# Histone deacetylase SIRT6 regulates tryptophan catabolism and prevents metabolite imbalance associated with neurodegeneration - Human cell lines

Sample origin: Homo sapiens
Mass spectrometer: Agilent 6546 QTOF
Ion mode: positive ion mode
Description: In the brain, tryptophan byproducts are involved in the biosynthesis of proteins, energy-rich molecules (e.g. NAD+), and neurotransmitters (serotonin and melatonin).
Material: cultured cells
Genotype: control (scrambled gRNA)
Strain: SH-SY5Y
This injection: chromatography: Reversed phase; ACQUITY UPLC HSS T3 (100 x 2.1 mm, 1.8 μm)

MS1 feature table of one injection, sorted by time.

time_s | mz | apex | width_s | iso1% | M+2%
546 | 592.330 | 9.4e4 | 6 | 30 | -
546 | 570.348 | 3.7e4 | 5 | - | -
546 | 986.401 | 2.5e4 | 40 | - | -
546 | 862.851 | 2.3e4 | 24 | - | -
546 | 941.108 | 2.2e4 | 31 | 122 | -
546 | 863.186 | 1.6e4 | 59 | - | -
546 | 985.875 | 1.6e4 | 36 | 67 | -
546 | 900.758 | 1.5e4 | 46 | - | -
546 | 828.578 | 1.5e4 | 38 | - | -
547 | 990.058 | 7.4e4 | 10 | 64 | 21
547 | 988.352 | 6.0e4 | 11 | 26 | 44
547 | 941.474 | 4.7e4 | 83 | - | -
547 | 989.061 | 4.4e4 | 11 | - | -
547 | 991.409 | 3.6e4 | 10 | 70 | 29
547 | 900.584 | 3.4e4 | 33 | 36 | -
547 | 309.227 | 3.4e4 | 9 | - | -
547 | 989.118 | 3.3e4 | 14 | - | -
547 | 935.167 | 3.2e4 | 10 | 74 | -
547 | 942.383 | 2.4e4 | 25 | 48 | -
547 | 992.585 | 2.3e4 | 10 | 72 | 61
547 | 991.529 | 2.3e4 | 11 | - | -
547 | 862.935 | 2.3e4 | 31 | - | -
547 | 992.230 | 2.2e4 | 10 | 49 | 43
547 | 992.173 | 2.0e4 | 14 | 58 | 62
547 | 992.292 | 1.9e4 | 11 | 79 | -
547 | 942.291 | 1.9e4 | 35 | 64 | -
547 | 991.583 | 1.9e4 | 21 | - | -
547 | 993.820 | 1.8e4 | 11 | 77 | -
547 | 863.144 | 1.8e4 | 34 | - | -
547 | 993.465 | 1.7e4 | 10 | 69 | -
547 | 991.637 | 1.7e4 | 18 | - | -
547 | 993.762 | 1.6e4 | 13 | - | -
547 | 941.062 | 1.6e4 | 30 | - | -
547 | 840.403 | 1.5e4 | 6 | - | -
547 | 937.330 | 1.5e4 | 5 | - | -
547 | 988.254 | 1.4e4 | 33 | 75 | -
548 | 988.471 | 1.1e5 | 10 | 13 | -
548 | 989.881 | 9.4e4 | 10 | 26 | 14
548 | 988.882 | 9.3e4 | 10 | - | -
548 | 933.778 | 8.8e4 | 10 | 29 | 13
